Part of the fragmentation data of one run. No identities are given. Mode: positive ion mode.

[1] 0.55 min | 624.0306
large, 33-100%: 622.029
medium, 8-33%: 540.006
small, 0-8%: 331.954 393.970 415.971 455.986 475.994 477.987 558.016 624.032

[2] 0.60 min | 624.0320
large, 33-100%: 622.029
medium, 8-33%: 540.004
small, 0-8%: 393.970 415.971 455.986 475.992 477.989 541.009 558.015 624.033

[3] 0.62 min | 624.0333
large, 33-100%: 622.028
medium, 8-33%: 540.005
small, 0-8%: 393.972 415.970 455.986 475.993 477.989 541.008 558.017

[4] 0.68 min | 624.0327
large, 33-100%: 622.030
medium, 8-33%: 540.007
small, 0-8%: 393.969 413.975 415.973 455.990 475.994 477.989 558.016 624.034

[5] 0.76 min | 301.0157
large, 33-100%: 185.081 186.089 221.059
medium, 8-33%: 107.060 108.068 169.062 187.092 204.033 219.043 223.055

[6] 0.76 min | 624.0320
large, 33-100%: 622.030
medium, 8-33%: 540.007
small, 0-8%: 393.971 415.970 455.987 475.992 477.990 558.018 624.032

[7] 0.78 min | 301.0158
large, 33-100%: 108.068 185.082 186.089 221.059
medium, 8-33%: 107.060 187.092 204.032 219.042 223.054
small, 0-8%: 169.064

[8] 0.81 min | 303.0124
large, 33-100%: 185.082 186.089 221.058
medium, 8-33%: 107.060 108.067 187.092 204.031 206.031 219.042 223.056

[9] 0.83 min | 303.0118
large, 33-100%: 108.068 185.081 186.089 221.059
medium, 8-33%: 107.061 169.063 187.093 204.030 219.043 223.055

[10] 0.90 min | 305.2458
large, 33-100%: 185.080 186.089 223.054
medium, 8-33%: 107.061 108.066 132.066 187.091 206.026 224.056 263.909

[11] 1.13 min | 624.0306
large, 33-100%: 622.029
medium, 8-33%: 540.004
small, 0-8%: 331.953 393.969 415.971 455.989 475.995 477.987 558.018 624.034

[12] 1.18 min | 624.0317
large, 33-100%: 622.029
medium, 8-33%: 540.005
small, 0-8%: 351.957 393.970 413.976 415.972 455.985 475.994 477.988 558.017

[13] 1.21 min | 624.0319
large, 33-100%: 622.030
medium, 8-33%: 540.003
small, 0-8%: 331.951 393.971 455.988 475.995 477.988 541.011 558.017 624.036

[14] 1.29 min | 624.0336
large, 33-100%: 622.029
medium, 8-33%: 540.005
small, 0-8%: 331.952 393.969 415.970 455.985 475.993 477.989 558.019 624.030

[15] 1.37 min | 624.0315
large, 33-100%: 622.029
medium, 8-33%: 540.005
small, 0-8%: 393.970 413.976 455.988 475.994 477.989 558.014 624.036

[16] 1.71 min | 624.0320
large, 33-100%: 622.030
medium, 8-33%: 540.006
small, 0-8%: 351.961 393.969 455.984 475.992 477.989 541.006 558.016 624.036

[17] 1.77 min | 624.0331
large, 33-100%: 622.030
medium, 8-33%: 540.005
small, 0-8%: 331.955 393.970 413.979 455.990 475.994 477.988 558.018 624.032

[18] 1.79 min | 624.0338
large, 33-100%: 622.030
medium, 8-33%: 540.004
small, 0-8%: 393.971 413.977 415.972 455.987 475.993 477.991 558.017 624.031

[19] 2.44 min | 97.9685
large, 33-100%: 65.523 66.187 69.473 70.392

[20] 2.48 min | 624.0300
large, 33-100%: 622.029
medium, 8-33%: 540.005
small, 0-8%: 393.968 413.977 415.972 455.985 475.994 477.989 541.006 558.016

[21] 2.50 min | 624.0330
large, 33-100%: 622.029
medium, 8-33%: 540.005
small, 0-8%: 393.969 413.975 415.971 455.985 475.996 477.988 541.008 558.018

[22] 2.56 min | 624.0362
large, 33-100%: 622.029
medium, 8-33%: 540.006
small, 0-8%: 393.969 413.977 415.969 455.989 475.991 477.989 558.012

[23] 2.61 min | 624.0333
large, 33-100%: 622.029
medium, 8-33%: 540.006
small, 0-8%: 351.960 393.971 455.991 475.992 477.991 541.009 558.016 624.030

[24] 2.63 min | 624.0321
large, 33-100%: 622.029
medium, 8-33%: 540.003
small, 0-8%: 393.971 413.977 415.971 455.988 475.991 477.991 558.016 622.111

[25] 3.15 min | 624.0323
large, 33-100%: 622.029
medium, 8-33%: 540.005
small, 0-8%: 351.959 393.970 413.978 455.988 475.995 477.990 558.014 624.032

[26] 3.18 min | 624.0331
large, 33-100%: 622.030
medium, 8-33%: 540.006
small, 0-8%: 331.953 393.968 413.975 415.970 475.994 477.988 558.017 624.038

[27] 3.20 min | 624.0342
large, 33-100%: 622.030
medium, 8-33%: 540.006
small, 0-8%: 289.945 393.971 415.969 455.989 475.991 477.990 558.018 624.036

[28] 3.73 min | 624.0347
large, 33-100%: 622.029
medium, 8-33%: 477.988 540.006 558.015
small, 0-8%: 331.952 393.970 413.977 415.970 455.986 475.994

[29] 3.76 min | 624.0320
large, 33-100%: 622.030
medium, 8-33%: 477.989 540.006
small, 0-8%: 331.955 393.970 413.977 455.985 475.994 558.017 624.032

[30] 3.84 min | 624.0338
large, 33-100%: 622.029
medium, 8-33%: 540.006
small, 0-8%: 331.954 393.971 413.978 415.971 455.985 475.992 477.991 558.017

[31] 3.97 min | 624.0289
large, 33-100%: 622.029
medium, 8-33%: 477.989 540.005
small, 0-8%: 393.967 413.976 415.974 455.988 475.993 558.017 624.032

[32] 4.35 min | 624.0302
large, 33-100%: 622.029
medium, 8-33%: 540.005
small, 0-8%: 331.952 393.972 415.970 455.984 475.991 477.989 558.018 624.037

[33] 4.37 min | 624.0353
large, 33-100%: 622.030
medium, 8-33%: 540.007
small, 0-8%: 351.959 393.970 413.976 415.967 455.987 475.991 477.989 558.016

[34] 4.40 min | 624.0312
large, 33-100%: 622.030
medium, 8-33%: 540.007
small, 0-8%: 331.952 393.971 413.975 415.971 455.989 475.993 477.989 558.014

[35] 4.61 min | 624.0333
large, 33-100%: 622.029
medium, 8-33%: 540.005
small, 0-8%: 393.969 413.978 415.971 455.985 475.992 477.989 558.015 624.034

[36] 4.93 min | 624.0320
large, 33-100%: 622.029
medium, 8-33%: 540.006
small, 0-8%: 289.940 331.953 393.970 415.971 455.986 475.996 477.988 558.014

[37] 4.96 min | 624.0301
large, 33-100%: 622.029
medium, 8-33%: 540.006
small, 0-8%: 331.954 393.970 415.972 455.984 475.993 477.991 558.016 624.035

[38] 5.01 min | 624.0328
large, 33-100%: 622.029
medium, 8-33%: 540.006
small, 0-8%: 331.952 393.969 413.975 415.971 475.993 477.990 558.016 624.035

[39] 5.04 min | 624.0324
large, 33-100%: 622.030
medium, 8-33%: 540.005
small, 0-8%: 331.951 393.972 415.970 455.985 475.992 477.987 558.014 624.033

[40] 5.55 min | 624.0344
large, 33-100%: 622.028
medium, 8-33%: 540.005
small, 0-8%: 331.955 393.971 415.975 455.987 475.993 477.987 558.018 624.032

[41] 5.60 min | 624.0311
large, 33-100%: 622.029
medium, 8-33%: 477.988 540.006
small, 0-8%: 331.951 393.969 413.973 455.990 475.995 558.014 624.031

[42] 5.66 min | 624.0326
large, 33-100%: 622.030
medium, 8-33%: 540.005 558.018
small, 0-8%: 393.969 415.970 455.986 475.995 477.989 541.007 624.037

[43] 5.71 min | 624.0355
large, 33-100%: 622.029
medium, 8-33%: 540.005
small, 0-8%: 331.951 393.972 455.988 475.995 477.989 541.010 558.014 624.035

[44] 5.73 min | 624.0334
large, 33-100%: 622.029
medium, 8-33%: 540.007
small, 0-8%: 393.972 413.979 455.982 457.980 475.995 477.990 558.016 624.036

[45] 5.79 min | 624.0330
large, 33-100%: 622.030
medium, 8-33%: 540.006
small, 0-8%: 393.972 413.975 415.974 455.989 475.993 477.988 558.015 624.028

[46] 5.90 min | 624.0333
large, 33-100%: 622.030
medium, 8-33%: 540.006
small, 0-8%: 393.969 413.974 455.985 475.992 477.990 541.009 558.015

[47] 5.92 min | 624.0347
large, 33-100%: 622.029
medium, 8-33%: 540.005
small, 0-8%: 331.953 393.971 415.973 455.985 475.994 477.988 558.017 624.037

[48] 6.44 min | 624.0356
large, 33-100%: 622.029
medium, 8-33%: 540.006
small, 0-8%: 393.969 413.976 415.975 455.988 475.996 477.989 558.016 624.028

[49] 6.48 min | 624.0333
large, 33-100%: 622.029
medium, 8-33%: 477.988 540.004 558.016
small, 0-8%: 331.953 393.968 413.975 455.990 475.991 541.004

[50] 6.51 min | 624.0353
large, 33-100%: 622.029
medium, 8-33%: 540.005
small, 0-8%: 393.968 415.973 455.988 475.992 477.991 541.009 558.015 624.037

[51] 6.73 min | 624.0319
large, 33-100%: 622.030
medium, 8-33%: 540.005
small, 0-8%: 331.954 393.970 413.975 415.977 455.988 475.994 477.989 558.017

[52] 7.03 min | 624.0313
large, 33-100%: 622.029
medium, 8-33%: 540.008
small, 0-8%: 393.971 415.972 455.988 475.994 477.990 558.018 622.119 624.035

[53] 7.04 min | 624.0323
large, 33-100%: 622.029
medium, 8-33%: 540.005
small, 0-8%: 413.976 415.971 455.985 475.990 477.989 541.013 558.013 624.034

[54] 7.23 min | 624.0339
large, 33-100%: 622.029
medium, 8-33%: 540.006
small, 0-8%: 393.970 413.973 455.987 475.992 477.988 541.011 558.017 624.028

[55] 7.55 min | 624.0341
large, 33-100%: 622.029
medium, 8-33%: 540.005
small, 0-8%: 331.950 393.969 413.978 475.992 477.989 541.008 558.011 624.031

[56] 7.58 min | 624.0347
large, 33-100%: 622.030
medium, 8-33%: 540.005
small, 0-8%: 331.952 393.972 455.989 475.994 477.992 541.009 558.017 624.032

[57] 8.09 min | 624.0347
large, 33-100%: 622.030
medium, 8-33%: 540.006
small, 0-8%: 351.961 415.977 455.986 475.990 477.988 541.008 558.017 624.032

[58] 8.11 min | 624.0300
large, 33-100%: 622.029
medium, 8-33%: 540.006
small, 0-8%: 331.954 393.970 413.978 455.991 475.993 477.988 558.018 624.037

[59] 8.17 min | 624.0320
large, 33-100%: 622.030
medium, 8-33%: 540.006
small, 0-8%: 393.971 413.976 415.971 455.989 475.994 477.987 558.019 624.034

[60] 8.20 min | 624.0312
large, 33-100%: 622.030
medium, 8-33%: 540.005
small, 0-8%: 331.955 393.970 413.975 415.973 475.988 477.991 558.016 624.032

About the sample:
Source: Homo sapiens
Acquired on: maXis
This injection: blank injection
Study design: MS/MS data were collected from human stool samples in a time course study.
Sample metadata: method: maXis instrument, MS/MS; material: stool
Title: Human Stool Study from Human Stool
Tags: Human, Time Course, Stool
